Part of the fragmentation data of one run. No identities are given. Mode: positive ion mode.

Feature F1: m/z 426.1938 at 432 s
(184.042 453); (191.142 139); (192.144 148); (198.063 155); (210.057 518); (228.067 481); (234.127 137); (244.151 134); (252.168 123); (272.059 999); (274.057 132); (382.205 395); (383.209 162); (393.200 175)

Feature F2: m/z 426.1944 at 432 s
(172.037 168); (173.025 247); (184.044 448); (184.117 180); (191.026 220); (198.061 247); (210.057 826); (211.063 195); (228.070 654); (254.172 215); (269.202 162); (272.057 999); (301.218 168); (382.203 425)

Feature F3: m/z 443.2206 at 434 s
(184.043 134); (210.060 210); (228.068 361); (254.177 120); (272.059 999); (273.062 158); (274.051 48); (382.203 355); (383.204 88); (441.258 56)

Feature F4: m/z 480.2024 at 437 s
(185.134 200); (210.053 217); (228.071 227); (241.136 124); (273.058 162); (307.112 138); (313.184 287); (341.195 124); (357.175 371); (382.206 345); (393.192 161); (404.183 999); (405.184 339); (423.286 124)

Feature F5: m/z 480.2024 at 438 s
(211.061 327); (228.065 621); (267.168 496); (277.062 311); (285.185 320); (339.158 323); (353.243 333); (357.168 624); (358.179 307); (382.197 778); (396.195 333); (404.190 999); (405.193 516); (480.208 496)

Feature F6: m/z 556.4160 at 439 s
(196.128 66); (217.154 77); (251.143 146); (262.061 67); (268.119 62); (275.102 61); (307.201 99); (316.164 62); (369.192 60); (401.250 111); (448.172 95); (457.306 999); (458.313 590); (459.305 72)

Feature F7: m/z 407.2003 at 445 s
(191.142 697); (192.145 460); (199.075 139); (214.100 177); (223.106 197); (225.089 403); (239.142 936); (240.147 359); (251.107 999); (303.136 618); (304.143 204); (305.150 105); (329.155 346); (407.195 292)

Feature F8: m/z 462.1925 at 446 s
(181.069 146); (193.103 113); (213.086 112); (250.090 107); (250.167 122); (264.080 146); (289.176 97); (353.138 100); (378.174 316); (379.167 140); (418.198 779); (419.207 133); (445.214 157); (462.191 999)

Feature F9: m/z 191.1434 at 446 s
(175.113 203); (176.116 25); (191.145 999)

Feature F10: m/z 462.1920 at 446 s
(190.028 134); (191.149 145); (273.145 120); (277.224 139); (289.229 134); (293.195 156); (348.660 164); (359.131 252); (362.088 125); (363.266 152); (418.203 502); (427.227 121); (442.338 140); (462.188 999)

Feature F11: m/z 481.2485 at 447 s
(197.130 82); (206.100 85); (225.044 77); (251.049 369); (252.045 225); (265.044 79); (277.063 999); (278.065 316); (295.076 89); (329.188 77); (373.226 82); (389.692 78); (395.149 80); (479.259 558)

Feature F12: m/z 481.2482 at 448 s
(201.031 97); (203.171 98); (243.185 112); (251.046 489); (277.062 999); (278.064 192); (354.178 106); (381.151 107); (401.236 97); (405.268 116); (415.112 100); (425.135 161); (443.163 125); (479.257 520)

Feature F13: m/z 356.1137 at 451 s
(170.978 58); (174.100 62); (189.128 405); (190.087 66); (190.147 53); (191.144 278); (243.101 50); (266.060 56); (267.074 63); (287.139 126); (300.051 430); (301.054 151); (302.036 111); (356.114 999)

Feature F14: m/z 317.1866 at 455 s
(167.995 262); (168.977 119); (173.126 119); (200.036 175); (202.128 183); (224.083 127); (234.186 185); (237.177 202); (239.134 124); (246.081 132); (258.129 105); (260.017 999); (273.218 116); (297.177 124)

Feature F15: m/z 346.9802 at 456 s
(179.992 999); (181.006 105); (181.067 83); (211.101 113); (231.110 74); (235.160 80); (260.130 41); (265.263 79); (303.182 75); (306.240 53); (315.166 47); (317.152 47)

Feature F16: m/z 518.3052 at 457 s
(188.142 470); (189.146 57); (216.143 78); (228.102 80); (254.115 123); (308.199 44); (310.181 456); (311.186 147); (332.165 80); (336.194 100); (337.196 40); (391.204 93); (414.241 999); (415.248 296)

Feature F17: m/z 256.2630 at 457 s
(187.145 167); (195.138 92); (199.971 112); (210.223 216); (215.117 124); (224.164 137); (256.261 999)

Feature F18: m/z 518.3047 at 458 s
(188.142 419); (216.135 87); (228.101 165); (245.025 49); (254.115 73); (287.142 83); (310.182 580); (311.184 88); (336.196 86); (391.203 50); (392.206 74); (414.242 999); (415.248 304); (440.253 55)

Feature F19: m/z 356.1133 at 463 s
(175.110 97); (179.992 130); (189.129 270); (208.095 111); (265.056 153); (266.064 266); (267.070 95); (300.051 621); (301.053 216); (322.128 383); (323.126 167); (336.325 226); (337.329 261); (356.114 999)

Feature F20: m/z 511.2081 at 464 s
(218.030 58); (231.007 61); (260.005 142); (261.020 63); (301.181 101); (311.205 59); (386.215 71); (391.156 148); (417.202 62); (425.990 123); (426.992 85); (508.284 74); (509.302 104); (511.211 999)

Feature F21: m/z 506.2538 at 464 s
(191.143 371); (193.090 169); (222.220 164); (232.010 256); (249.110 554); (250.117 244); (259.003 290); (260.011 398); (263.971 152); (286.190 207); (425.983 999); (426.990 437); (427.981 154); (497.391 152)

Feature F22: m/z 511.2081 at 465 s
(176.164 97); (209.985 72); (231.021 76); (241.121 107); (277.064 116); (311.196 72); (334.268 80); (338.317 90); (391.160 100); (392.146 76); (417.239 73); (429.973 92); (509.277 174); (511.205 999)

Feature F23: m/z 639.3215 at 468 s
(181.025 474); (253.134 253); (271.145 377); (311.294 999); (312.297 271); (313.117 380); (355.217 391); (356.117 352); (369.181 916); (434.155 327); (583.347 226); (611.328 582); (612.322 221); (639.329 352)

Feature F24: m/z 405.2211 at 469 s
(167.999 57); (209.099 44); (223.115 40); (249.127 999); (250.133 147); (327.175 663); (328.174 105)

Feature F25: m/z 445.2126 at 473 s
(202.053 134); (231.096 131); (256.142 154); (264.242 203); (327.170 260); (329.174 224); (331.292 137); (336.347 138); (364.165 148); (366.203 158); (382.331 999); (425.155 134); (428.208 138); (443.204 172)

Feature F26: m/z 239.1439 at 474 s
(166.074 57); (167.996 60); (168.062 61); (181.067 156); (182.066 228); (183.082 999); (184.083 145); (193.100 110); (196.090 54); (207.046 79); (222.100 65); (224.116 48)

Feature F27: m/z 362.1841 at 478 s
(207.077 412); (257.123 609); (267.087 159); (268.299 396); (283.256 171); (285.101 525); (298.156 651); (300.157 158); (303.111 682); (312.138 182); (321.147 237); (340.329 288); (360.361 544); (362.182 999)

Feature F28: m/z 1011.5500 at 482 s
(247.106 42); (311.295 118); (681.534 43); (707.399 151); (784.621 49); (843.440 48); (857.510 75); (919.505 48); (923.528 45); (924.497 51); (946.521 51); (990.578 56); (991.554 44); (1011.543 999)

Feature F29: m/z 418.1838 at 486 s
(191.143 695); (192.147 107); (228.048 54); (240.080 45); (268.078 132); (269.081 31); (270.072 28); (418.184 999)

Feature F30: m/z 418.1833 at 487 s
(184.121 26); (191.144 422); (191.205 28); (192.155 61); (219.119 25); (228.055 48); (242.084 26); (262.070 26); (266.131 31); (268.082 97); (297.119 26); (307.237 27); (398.236 50); (418.182 999)

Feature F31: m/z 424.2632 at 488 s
(181.098 51); (209.105 50); (223.112 229); (225.131 75); (237.087 42); (251.145 999); (252.145 166); (301.086 62); (301.156 267); (329.190 143); (329.225 47); (330.195 88); (381.209 48); (422.379 50)

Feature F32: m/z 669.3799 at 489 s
(201.163 123); (231.152 149); (330.150 173); (350.186 144); (385.313 126); (423.210 183); (435.214 214); (466.217 225); (548.288 999); (549.290 254); (598.236 146); (652.345 334); (653.355 162); (666.376 143)

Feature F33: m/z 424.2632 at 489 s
(223.113 191); (225.127 140); (251.143 999); (252.146 223); (253.152 56); (301.161 195); (329.190 222); (330.194 53)

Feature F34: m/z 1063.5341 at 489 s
(211.135 27); (301.999 24); (311.295 31); (335.142 28); (390.231 26); (458.291 34); (479.301 27); (486.212 24); (575.502 30); (630.802 23); (675.403 27); (682.579 27); (1041.556 23); (1063.531 999)

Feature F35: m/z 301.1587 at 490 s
(180.094 44); (181.064 54); (194.073 98); (195.082 48); (195.115 52); (208.089 131); (223.112 999); (224.116 174); (301.159 234)

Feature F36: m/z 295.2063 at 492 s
(203.135 77); (207.115 63); (208.781 49); (209.094 127); (214.216 999); (215.087 97); (215.217 493); (217.159 435); (218.164 94); (222.102 91); (224.120 103); (237.112 87); (238.249 97); (295.204 330)

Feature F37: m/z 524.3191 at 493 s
(184.079 999); (185.084 110); (191.142 199); (283.263 103); (334.185 89); (346.218 62); (468.250 68); (524.323 52)

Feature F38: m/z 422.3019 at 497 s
(171.137 245); (175.117 99); (223.105 144); (249.127 207); (250.130 82); (251.141 123); (272.134 109); (283.263 98); (327.178 327); (339.113 87); (404.294 578); (405.290 145); (420.319 104); (422.301 999)

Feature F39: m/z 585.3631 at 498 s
(195.067 295); (207.136 198); (211.133 386); (228.064 204); (262.144 344); (280.155 662); (281.155 466); (311.298 675); (313.300 222); (413.215 999); (414.221 227); (583.339 306); (583.389 380); (585.358 557)

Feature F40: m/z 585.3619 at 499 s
(185.081 274); (211.135 592); (229.137 248); (234.145 461); (235.152 465); (280.153 309); (281.152 228); (413.216 999); (414.217 435); (582.341 225); (582.869 217); (583.369 225); (583.404 219); (585.359 467)

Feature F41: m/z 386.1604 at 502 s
(166.986 183); (167.992 94); (260.020 999); (261.026 125); (262.020 70); (300.051 68); (307.315 51); (386.159 897)

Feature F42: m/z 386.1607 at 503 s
(167.000 42); (167.991 51); (174.116 42); (200.046 47); (219.174 122); (221.127 46); (260.018 697); (260.063 74); (261.023 150); (262.015 55); (383.315 54); (384.320 67); (384.360 61); (386.161 999)

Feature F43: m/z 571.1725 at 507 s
(206.008 26); (244.010 47); (295.206 22); (368.350 35); (377.044 131); (378.043 33); (379.035 27); (399.026 411); (400.028 110); (401.025 73); (404.185 323); (405.190 142); (569.531 154); (571.172 999)

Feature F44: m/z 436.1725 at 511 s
(179.087 65); (207.115 111); (223.113 367); (224.117 72); (254.062 169); (255.060 60); (271.148 68); (301.161 156); (332.111 999); (333.111 241); (334.105 60); (358.125 998); (359.128 327); (436.173 690)

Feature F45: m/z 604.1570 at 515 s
(167.991 91); (176.106 106); (228.088 247); (256.169 274); (270.185 102); (299.032 381); (309.279 602); (328.083 152); (339.215 139); (355.098 201); (381.110 208); (405.198 223); (437.169 999); (438.173 438)

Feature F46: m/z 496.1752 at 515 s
(167.991 231); (175.146 188); (178.082 209); (181.100 262); (193.100 328); (204.096 189); (207.119 819); (219.116 417); (233.131 156); (281.193 173); (284.056 999); (285.059 276); (286.050 246); (344.210 161)

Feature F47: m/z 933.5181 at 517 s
(223.097 6); (331.228 6); (339.229 6); (376.262 7); (440.259 6); (457.275 7); (506.220 20); (507.218 17); (528.204 11); (642.331 6); (668.410 6); (804.562 6); (913.513 6); (933.517 999)

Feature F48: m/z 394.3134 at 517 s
(175.146 177); (185.133 161); (197.137 548); (209.139 157); (211.119 194); (220.105 162); (261.221 368); (262.230 385); (267.218 218); (284.213 175); (294.284 206); (295.211 999); (312.194 313); (360.322 231)

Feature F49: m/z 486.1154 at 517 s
(172.116 128); (184.115 175); (191.992 151); (207.008 103); (246.039 157); (257.111 410); (263.067 350); (287.157 674); (288.161 236); (312.992 137); (319.129 999); (320.135 348); (321.136 134); (484.382 104)

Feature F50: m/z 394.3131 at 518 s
(191.142 137); (197.102 185); (197.135 191); (210.186 172); (226.068 222); (228.067 142); (243.216 655); (261.220 187); (270.191 208); (278.251 166); (295.208 999); (296.217 132); (312.197 319); (312.252 144)

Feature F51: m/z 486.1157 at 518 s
(172.119 150); (184.119 140); (219.005 102); (220.011 106); (231.101 102); (246.040 177); (247.046 142); (257.108 192); (258.118 124); (263.066 239); (287.157 999); (312.991 101); (319.130 665); (321.126 132)

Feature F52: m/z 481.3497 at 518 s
(173.130 18); (197.045 18); (265.198 17); (287.159 28); (291.212 18); (295.193 18); (312.210 25); (327.248 22); (367.261 119); (368.268 76); (369.264 17); (381.105 17); (479.266 60); (481.349 999)

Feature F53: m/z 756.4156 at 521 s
(184.074 999); (225.105 152); (225.126 159); (268.108 336); (329.187 198); (350.184 500); (423.206 280); (466.212 461); (527.264 181); (548.289 305); (549.293 160); (570.280 210); (652.351 699); (653.349 245)

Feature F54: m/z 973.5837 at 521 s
(193.125 118); (211.133 746); (229.143 577); (329.232 301); (339.178 233); (357.190 375); (439.268 597); (440.276 165); (457.280 999); (458.282 211); (567.323 151); (667.399 207); (685.423 185); (913.552 135)

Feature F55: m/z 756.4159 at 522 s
(184.074 999); (185.077 52); (268.107 82); (329.187 62); (350.187 180); (423.204 112); (449.190 49); (466.215 143); (527.263 65); (528.266 53); (548.286 119); (570.272 75); (652.358 304); (653.363 119)

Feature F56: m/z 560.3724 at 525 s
(173.133 999); (174.137 177); (185.134 369); (196.094 94); (199.149 121); (255.215 94); (278.176 376); (279.181 147); (311.296 327); (419.155 93); (445.145 91); (479.123 413); (557.398 120); (558.451 110)

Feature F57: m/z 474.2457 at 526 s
(173.133 99); (191.143 837); (192.146 132); (225.124 61); (284.107 40); (324.141 62); (418.184 999); (419.186 259); (420.188 92); (474.246 839)

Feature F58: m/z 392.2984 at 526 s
(181.104 514); (182.110 297); (189.076 104); (195.120 119); (195.148 119); (205.109 146); (247.152 106); (275.185 191); (276.186 121); (293.194 999); (294.202 153); (295.210 366); (313.160 135); (314.163 107)

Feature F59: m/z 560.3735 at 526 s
(173.132 418); (174.134 135); (255.211 136); (278.172 260); (279.184 119); (311.297 999); (312.292 168); (313.143 155); (375.066 143); (479.124 493); (480.135 166); (557.408 278); (558.408 242); (558.453 130)

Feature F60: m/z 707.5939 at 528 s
(375.300 344); (376.292 172); (377.296 157); (393.316 228); (394.296 293); (411.320 999); (412.319 293); (429.332 451); (430.332 146); (563.502 525); (564.505 486); (704.505 150); (705.544 237); (707.594 877)

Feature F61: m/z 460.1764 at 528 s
(209.133 238); (215.143 59); (222.103 100); (237.127 999); (238.130 169); (279.172 42); (293.189 202); (356.114 381); (357.116 49); (460.175 66)

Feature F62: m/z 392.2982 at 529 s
(193.151 49); (195.119 999); (196.128 42); (209.140 76); (211.111 84); (219.120 54); (237.167 66); (249.176 104); (275.189 51); (292.203 43); (293.195 221); (294.194 86); (310.206 49); (389.398 49)

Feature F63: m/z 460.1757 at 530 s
(207.079 44); (209.131 178); (222.104 107); (235.111 48); (237.127 999); (238.131 185); (279.172 48); (293.191 355); (294.195 93); (356.116 321); (357.112 71); (358.107 45); (460.177 101)

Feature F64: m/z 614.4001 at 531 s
(191.144 492); (225.123 69); (239.144 999); (240.146 131); (247.211 80); (295.204 475); (296.210 247); (343.205 675); (344.209 128); (399.270 490); (400.262 134); (447.267 172); (448.146 86); (611.411 110)

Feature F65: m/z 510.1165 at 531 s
(167.996 103); (176.145 520); (227.063 216); (228.072 181); (261.048 131); (285.128 128); (310.150 560); (313.153 154); (343.128 999); (344.127 250); (362.344 197); (363.345 117); (391.209 130); (508.567 166)

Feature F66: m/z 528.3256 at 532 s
(197.105 258); (209.132 999); (210.137 339); (211.061 723); (213.085 270); (237.124 228); (251.148 622); (311.293 276); (329.190 366); (362.069 377); (446.212 451); (446.325 232); (447.225 214); (526.376 198)

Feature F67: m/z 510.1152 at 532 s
(176.143 411); (177.151 188); (225.048 188); (227.066 283); (236.020 325); (261.051 408); (288.143 190); (310.150 237); (311.152 206); (311.303 200); (343.133 999); (362.337 439); (391.200 313); (508.379 240)

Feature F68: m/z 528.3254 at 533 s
(209.133 999); (210.135 158); (210.187 56); (215.046 54); (223.098 49); (225.125 114); (251.144 356); (252.147 51); (329.190 157); (356.214 115); (362.066 215); (391.206 65); (446.223 81); (517.307 53)

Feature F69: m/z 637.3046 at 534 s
(193.084 65); (199.966 90); (211.096 206); (287.189 58); (309.282 58); (449.151 214); (450.156 60); (465.250 68); (473.258 68); (525.276 71); (581.247 110); (582.236 97); (635.385 64); (637.307 999)

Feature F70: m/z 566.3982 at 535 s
(173.135 77); (191.141 999); (239.145 299); (240.144 188); (272.125 93); (285.227 69); (295.201 134); (311.308 76); (343.221 70); (352.271 104); (364.183 80); (399.269 390); (400.266 183); (401.247 83)

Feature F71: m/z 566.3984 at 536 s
(191.142 999); (192.145 166); (239.144 460); (281.197 120); (295.208 300); (336.207 133); (345.179 146); (399.269 186); (399.317 110); (400.266 109); (414.066 137); (415.266 138); (448.154 118); (563.510 163)

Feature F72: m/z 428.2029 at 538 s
(176.058 79); (178.082 85); (193.099 268); (221.133 682); (268.081 142); (280.260 74); (314.154 236); (324.142 999); (325.148 245); (350.158 211); (362.341 272); (363.347 167); (426.410 139); (428.206 396)

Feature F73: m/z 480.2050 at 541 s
(207.120 51); (225.129 101); (257.155 54); (261.219 42); (295.209 999); (296.214 176); (297.212 48); (313.218 273); (314.220 59); (398.216 488); (399.219 170)

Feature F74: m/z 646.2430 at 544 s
(361.972 44); (438.174 999); (439.178 194); (440.174 101); (646.245 226)

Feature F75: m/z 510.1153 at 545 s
(167.992 88); (176.144 491); (177.148 117); (206.101 153); (227.061 117); (228.073 136); (261.049 182); (277.061 55); (279.237 56); (310.151 364); (311.289 53); (343.129 999); (344.134 166); (362.335 62)

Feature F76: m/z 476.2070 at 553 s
(197.093 126); (239.144 519); (240.145 330); (253.161 150); (260.018 290); (295.212 135); (316.084 341); (364.081 558); (364.356 166); (365.079 171); (372.144 138); (420.146 774); (421.148 249); (476.208 999)

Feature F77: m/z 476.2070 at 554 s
(191.042 149); (197.098 290); (239.143 387); (260.013 152); (286.033 371); (316.088 168); (364.084 337); (364.357 999); (365.355 167); (418.362 163); (421.148 164); (422.134 226); (474.412 313); (476.202 409)

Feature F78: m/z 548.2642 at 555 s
(177.128 990); (178.129 155); (191.141 103); (219.175 999); (232.175 107); (274.037 162); (309.196 110); (325.212 517); (326.219 151); (330.088 165); (381.278 201); (449.275 178); (461.395 164); (492.208 329)

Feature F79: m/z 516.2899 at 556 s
(231.177 74); (247.205 327); (251.040 72); (295.206 568); (356.157 79); (367.268 93); (377.191 80); (416.198 155); (417.186 999); (418.189 468); (419.193 61); (434.210 319); (498.274 125); (516.286 470)

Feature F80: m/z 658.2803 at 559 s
(265.159 44); (329.154 85); (343.206 999); (344.209 209); (356.114 146); (491.299 52); (599.437 44); (658.281 205)

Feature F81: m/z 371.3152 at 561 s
(199.961 58); (201.970 48); (202.959 63); (228.049 101); (229.052 85); (238.089 46); (245.100 50); (246.186 50); (269.081 110); (288.175 47); (312.324 999); (313.333 198); (337.232 57); (369.209 152)

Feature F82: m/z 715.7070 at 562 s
(263.236 41); (270.279 157); (271.282 43); (352.358 999); (353.361 252); (364.358 972); (365.359 231); (575.502 422); (576.505 130); (577.513 119)

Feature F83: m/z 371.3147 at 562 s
(184.092 64); (193.203 80); (196.992 109); (199.040 76); (199.965 108); (208.093 83); (231.049 70); (236.154 70); (278.186 88); (287.274 76); (290.206 64); (312.328 999); (313.327 177); (369.205 97)

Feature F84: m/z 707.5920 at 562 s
(312.324 127); (365.316 128); (375.301 484); (376.305 210); (393.306 367); (394.298 401); (411.321 999); (412.324 197); (429.333 556); (504.199 311); (563.502 293); (564.504 257); (704.557 172); (707.596 725)

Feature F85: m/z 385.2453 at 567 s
(273.120 999); (274.121 112); (275.119 67); (385.246 235)

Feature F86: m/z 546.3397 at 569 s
(175.115 64); (175.131 65); (191.144 759); (192.148 143); (206.100 999); (207.104 170); (314.157 125); (315.143 45); (325.216 43); (340.241 42); (371.203 166); (372.205 66); (546.339 195)

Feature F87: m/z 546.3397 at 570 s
(175.111 129); (191.142 999); (192.151 128); (206.098 881); (207.006 199); (207.102 335); (231.178 95); (251.047 136); (259.079 93); (314.160 90); (340.236 113); (352.135 105); (371.202 325); (374.231 85)

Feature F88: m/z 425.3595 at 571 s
(167.992 52); (189.169 28); (191.146 154); (205.044 28); (260.016 290); (260.146 31); (299.170 67); (314.184 179); (315.187 50); (316.080 391); (370.245 37); (372.146 378); (407.211 26); (425.359 999)

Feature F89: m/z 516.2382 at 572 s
(189.128 193); (237.127 999); (238.131 193); (251.045 132); (265.197 154); (279.175 258); (293.188 446); (294.193 147); (349.253 232); (356.113 210); (404.114 131); (412.176 348); (458.159 133); (516.239 239)

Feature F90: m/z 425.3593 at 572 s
(187.149 61); (191.147 152); (212.055 58); (217.189 51); (260.025 265); (260.146 79); (261.231 52); (299.194 60); (314.191 152); (316.082 522); (370.249 48); (372.140 427); (423.389 119); (425.357 999)

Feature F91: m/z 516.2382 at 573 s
(189.132 123); (237.128 999); (238.135 158); (278.175 179); (279.178 122); (291.173 135); (293.191 419); (294.193 185); (349.253 254); (350.255 181); (356.117 198); (404.119 167); (412.174 379); (516.242 156)

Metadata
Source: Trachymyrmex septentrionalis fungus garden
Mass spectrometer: maXis
Study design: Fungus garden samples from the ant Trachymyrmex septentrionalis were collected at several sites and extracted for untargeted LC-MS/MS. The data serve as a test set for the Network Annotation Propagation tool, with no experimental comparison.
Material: fungus garden
Method: C18 reversed phase, ESI, maXis Q-TOF
Extract: dichloromethane/methanol
Title: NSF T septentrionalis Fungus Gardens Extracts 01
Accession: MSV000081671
